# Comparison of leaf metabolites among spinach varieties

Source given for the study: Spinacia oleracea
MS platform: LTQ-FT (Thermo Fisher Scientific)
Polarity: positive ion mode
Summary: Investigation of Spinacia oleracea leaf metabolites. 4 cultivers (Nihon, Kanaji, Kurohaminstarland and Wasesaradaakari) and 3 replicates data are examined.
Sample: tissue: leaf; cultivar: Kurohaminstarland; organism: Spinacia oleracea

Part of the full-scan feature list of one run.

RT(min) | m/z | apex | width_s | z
12.37 | 179.118 | 2.5e4 | 12 | -
12.43 | 610.210 | 9.5e3 | 36 | -
12.43 | 607.263 | 7.7e3 | 8 | -
12.46 | 380.032 | 3.9e4 | 8 | -
12.46 | 266.232 | 3.1e4 | 10 | -
12.46 | 324.207 | 9.7e3 | 38 | -
12.51 | 612.207 | 1.7e4 | 19 | -
12.51 | 328.160 | 1.6e4 | 7 | -
12.54 | 249.206 | 1.4e4 | 13 | -
12.54 | 207.159 | 3.7e3 | 17 | -
12.61 | 469.353 | 1.9e4 | 42 | -
12.61 | 198.185 | 9.6e3 | 16 | -
12.64 | 266.232 | 3.3e4 | 13 | 1
12.64 | 377.041 | 2.8e4 | 29 | -
12.64 | 810.378 | 1.7e4 | 542 | -
12.64 | 351.041 | 9.2e3 | 15 | -
12.68 | 380.032 | 4.0e4 | 26 | -
12.68 | 379.038 | 1.9e4 | 15 | -
12.68 | 541.280 | 1.3e4 | 19 | -
12.68 | 376.042 | 1.0e4 | 29 | -
12.73 | 236.184 | 1.7e4 | 51 | -
12.73 | 416.118 | 1.6e4 | 9 | -
12.73 | 645.130 | 1.1e4 | 11 | -
12.73 | 188.019 | 6.8e3 | 11 | -
12.73 | 818.411 | 5.9e3 | 15 | -
12.79 | 142.097 | 7.3e3 | 8 | -
12.79 | 143.118 | 5.3e3 | 13 | -
12.82 | 325.139 | 3.2e4 | 6 | -
12.82 | 344.134 | 1.6e4 | 8 | -
12.82 | 249.206 | 1.5e4 | 40 | -
12.82 | 198.185 | 1.3e4 | 13 | -
12.82 | 1139.648 | 6.7e3 | 44 | -
12.85 | 810.899 | 1.2e4 | 55 | -
12.85 | 188.019 | 6.3e3 | 17 | -
12.89 | 195.087 | 6.9e3 | 40 | -
12.89 | 811.436 | 4.1e3 | 12 | -
12.92 | 224.185 | 1.3e4 | 60 | -
12.92 | 294.264 | 1.1e4 | 53 | -
12.92 | 541.281 | 1.0e4 | 15 | -
12.92 | 607.264 | 5.7e3 | 22 | -
12.98 | 266.232 | 3.6e4 | 27 | 1
12.98 | 379.038 | 1.8e4 | 11 | -
12.98 | 539.623 | 1.0e4 | 64 | -
12.98 | 142.097 | 8.4e3 | 24 | -
12.98 | 394.331 | 7.3e3 | 15 | -
12.98 | 143.118 | 5.7e3 | 11 | -
13.01 | 199.191 | 4.2e4 | 5 | -
13.01 | 207.159 | 7.7e3 | 29 | -
13.04 | 1495.692 | 1.0e4 | 48 | -
13.04 | 415.197 | 7.3e3 | 27 | -
13.07 | 173.128 | 1.5e4 | 10 | -
13.07 | 394.170 | 1.2e4 | 15 | -
13.10 | 470.356 | 7.8e3 | 120 | -
13.10 | 1103.702 | 6.1e3 | 24 | -
13.13 | 379.038 | 2.1e4 | 28 | -
13.13 | 811.917 | 2.0e4 | 97 | -
13.13 | 391.284 | 1.4e4 | 117 | -
13.13 | 551.852 | 4.7e3 | 24 | -
13.17 | 198.185 | 1.1e4 | 45 | -
13.17 | 405.460 | 3.8e3 | 13 | -
13.22 | 731.631 | 1.1e4 | 16 | -
13.25 | 173.128 | 7.7e3 | 15 | -
13.28 | 224.185 | 1.2e4 | 29 | -
13.28 | 378.042 | 4.2e3 | 31 | -
13.32 | 447.198 | 3.8e4 | 8 | -
13.35 | 359.750 | 6.7e3 | 30 | -
13.35 | 279.159 | 3.8e3 | 13 | -
13.47 | 249.206 | 1.8e4 | 20 | -
13.47 | 553.595 | 9.1e3 | 29 | -
13.47 | 195.087 | 6.7e3 | 15 | -
13.47 | 405.208 | 4.5e3 | 48 | -
13.47 | 392.287 | 4.3e3 | 9 | -
13.50 | 269.088 | 1.7e4 | 8 | -
13.53 | 143.118 | 6.2e3 | 32 | -
13.56 | 394.335 | 4.7e3 | 36 | -
13.60 | 377.041 | 2.7e4 | 41 | -
13.60 | 294.264 | 1.1e4 | 11 | -
13.60 | 324.207 | 8.7e3 | 90 | -
13.60 | 610.211 | 8.2e3 | 15 | -
13.60 | 731.463 | 7.6e3 | 33 | -
13.60 | 818.912 | 5.1e3 | 11 | -
13.60 | 266.228 | 4.2e3 | 59 | -
13.65 | 266.232 | 4.0e4 | 77 | -
13.65 | 224.185 | 1.6e4 | 13 | -
13.65 | 304.640 | 8.5e3 | 54 | -
13.65 | 195.087 | 7.4e3 | 20 | -
13.65 | 812.416 | 6.8e3 | 65 | -
13.65 | 188.020 | 5.1e3 | 15 | -
13.68 | 609.264 | 1.0e4 | 50 | -
13.72 | 239.211 | 4.1e3 | 17 | -
13.75 | 249.206 | 1.3e4 | 10 | -
13.75 | 394.338 | 7.0e3 | 15 | -
13.75 | 818.411 | 6.7e3 | 21 | -
13.78 | 614.202 | 4.5e3 | 31 | -
13.81 | 142.097 | 8.8e3 | 43 | -
13.81 | 350.101 | 7.0e3 | 11 | -
13.86 | 249.206 | 1.5e4 | 16 | -
13.86 | 198.185 | 1.3e4 | 17 | -
13.89 | 415.197 | 7.8e3 | 30 | -
13.89 | 304.636 | 3.7e3 | 22 | -
